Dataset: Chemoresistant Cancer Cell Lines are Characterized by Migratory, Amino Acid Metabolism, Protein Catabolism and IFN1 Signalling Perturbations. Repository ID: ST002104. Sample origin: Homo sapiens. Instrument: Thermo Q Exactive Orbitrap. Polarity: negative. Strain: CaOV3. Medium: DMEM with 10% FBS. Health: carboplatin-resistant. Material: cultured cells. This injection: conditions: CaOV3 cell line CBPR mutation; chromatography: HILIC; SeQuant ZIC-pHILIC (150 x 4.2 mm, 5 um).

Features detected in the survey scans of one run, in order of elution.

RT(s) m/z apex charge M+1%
938 406.801 1.6e6 - -
938 445.775 1.6e6 - -
938 632.701 1.5e6 - -
938 566.729 1.5e6 - -
938 436.792 1.5e6 - -
938 446.772 1.4e6 - -
938 383.809 1.4e6 - -
938 512.767 1.4e6 - -
938 475.753 1.3e6 - -
938 412.789 1.3e6 - -
938 392.793 1.3e6 - -
938 279.917 1.2e6 - -
938 299.880 1.2e6 - -
938 570.725 1.2e6 - -
938 357.838 1.0e6 - -
938 363.814 9.5e5 - -
938 506.753 9.2e5 - -
938 499.756 8.8e5 - -
938 636.695 8.5e5 - -
938 275.125 8.3e5 - -
938 471.745 7.9e5 - -
938 386.818 7.8e5 - -
938 384.808 7.6e5 - -
938 694.654 7.3e5 - -
938 557.714 7.0e5 - -
939 404.804 4.8e6 - -
939 181.966 4.8e6 - -
939 510.768 2.8e6 - -
939 388.838 2.5e6 - -
939 574.743 2.4e6 - -
939 576.741 2.4e6 - -
939 634.698 2.3e6 - -
939 614.735 1.8e6 - -
939 242.879 1.8e6 - -
939 680.707 1.7e6 - -
939 616.732 1.7e6 - -
939 390.836 1.6e6 - -
939 183.963 1.6e6 - -
939 440.798 1.6e6 - -
939 417.793 1.5e6 - -
939 682.704 1.5e6 - -
939 624.746 1.4e6 - -
939 437.790 1.4e6 - -
939 472.771 1.3e6 - -
939 416.795 1.3e6 - -
939 387.816 1.3e6 - -
939 498.759 1.2e6 - -
939 239.924 1.2e6 - -
939 414.814 1.0e6 - -
939 281.914 1.0e6 - -
939 439.800 9.8e5 - -
939 202.934 9.3e5 - -
939 378.833 8.7e5 - -
939 415.796 8.5e5 - -
939 407.812 8.0e5 - -
939 385.881 7.8e5 - -
939 446.798 6.7e5 - -
939 172.830 4.3e6 - -
939 168.836 3.8e6 - -
939 450.813 3.8e6 - -
939 604.782 3.3e6 - -
939 518.782 3.2e6 - -
939 452.810 2.9e6 - -
939 622.748 2.7e6 - -
939 556.776 2.6e6 - -
939 494.805 2.4e6 - -
939 381.841 1.9e6 - -
939 662.741 1.9e6 - -
939 558.773 1.7e6 - -
939 496.799 1.6e6 - -
939 174.828 1.6e6 - -
939 224.916 1.6e6 - -
939 728.712 1.6e6 - -
939 308.851 1.4e6 - -
939 221.958 1.4e6 - -
939 664.739 1.4e6 - -
939 455.818 1.4e6 - -
939 431.814 1.3e6 - -
939 441.797 1.3e6 - -
939 722.695 1.2e6 - -
939 401.837 1.1e6 - -
939 463.802 1.1e6 - -
939 388.814 1.1e6 - -
939 237.947 1.1e6 - -
939 460.794 1.0e6 - -
939 730.710 9.5e5 - -
939 222.915 8.2e5 - -
939 223.955 6.6e5 - -
940 394.849 4.3e6 1 15
940 330.880 3.5e6 - -
940 460.822 3.3e6 - -
940 220.918 3.1e6 - -
940 414.862 2.9e6 - -
940 382.840 2.9e6 - -
940 710.747 2.3e6 - -
940 405.844 2.3e6 - -
940 372.858 2.2e6 - -
940 287.930 1.9e6 - -
940 373.857 1.8e6 - -
940 327.922 1.7e6 - -
940 776.718 1.7e6 - -
940 138.860 1.6e6 - -
940 406.842 1.6e6 - -
940 566.787 1.6e6 - -
940 606.779 1.5e6 - -
940 542.808 1.4e6 - -
940 416.860 1.3e6 - -
940 435.822 1.3e6 - -
940 520.826 1.3e6 - -
940 434.823 1.3e6 - -
940 332.877 1.2e6 - -
940 345.888 1.1e6 - -
940 488.804 1.1e6 2 66
940 171.976 9.6e5 - -
940 712.744 9.4e5 - -
940 328.859 8.3e5 - -
940 329.919 6.5e5 - -
940 277.940 6.1e5 - -
941 376.865 4.1e6 - -
941 104.035 3.2e6 - -
941 500.815 3.1e6 - -
941 131.983 1.9e6 - -
941 418.856 1.8e6 - -
941 670.754 1.7e6 - -
941 377.863 1.5e6 - -
941 816.711 1.3e6 - -
941 393.894 1.3e6 - -
941 319.876 1.3e6 - -
941 365.874 1.3e6 - -
941 129.017 1.3e6 - -
941 438.841 1.2e6 - -
941 502.838 1.0e6 - -
941 264.908 9.8e5 - -
941 407.865 9.0e5 - -
941 433.886 8.1e5 - -
941 471.838 7.4e5 - -
941 499.858 7.4e5 - -
941 588.794 6.9e5 - -
942 652.786 4.8e6 - -
942 441.898 3.8e6 - -
942 396.860 3.4e6 1 35
942 229.971 2.7e6 - -
942 481.892 2.6e6 - -
942 758.754 2.2e6 - -
942 323.883 1.8e6 - -
942 344.878 1.7e6 - -
942 139.001 1.4e6 - -
942 311.930 1.3e6 - -
942 661.775 1.3e6 - -
942 860.699 1.1e6 - -
942 395.893 8.5e5 - -
942 340.945 7.2e5 - -
942 161.994 6.1e5 - -
943 271.937 2.9e6 - -
943 547.863 2.9e6 - -
943 164.000 2.9e6 - -
943 825.727 2.7e6 1 50
943 207.989 2.4e6 - -
943 247.982 2.1e6 - -
943 525.881 1.8e6 - -
943 587.856 1.5e6 - -
943 419.918 1.4e6 - -
943 487.305 1.3e6 - -
943 503.900 1.2e6 - -
943 641.774 1.2e6 - -
943 653.827 9.1e5 - -
943 342.912 7.8e5 - -
943 300.953 7.3e5 - -
943 555.814 6.0e5 - -
943 296.921 5.8e5 - -
944 375.928 3.7e6 - -
944 391.917 3.1e6 - -
944 325.945 3.0e6 - -
944 431.909 2.7e6 - -
944 402.871 2.5e6 - -
944 497.881 2.4e6 - -
944 877.705 1.5e6 - -
944 992.688 1.4e6 - -
944 244.965 1.3e6 - -
944 178.993 1.1e6 - -
944 234.981 9.0e5 - -
944 603.845 7.9e5 - -
944 167.997 6.9e5 - -
944 452.382 6.1e5 - -
945 179.989 3.2e6 - -
945 158.007 3.2e6 - -
945 205.966 3.0e6 - -
945 666.279 1.4e6 - -
945 363.407 1.0e6 - -
945 1003.667 8.5e5 - -
945 475.900 8.2e5 - -
945 909.708 7.9e5 - -
945 655.289 7.4e5 - -
945 216.970 6.0e5 - -
945 103.412 5.8e5 - -
945 145.062 5.8e5 - -
946 886.724 2.7e6 - -
946 970.685 1.4e6 - -
946 180.813 9.1e5 - -
946 695.308 8.2e5 - -
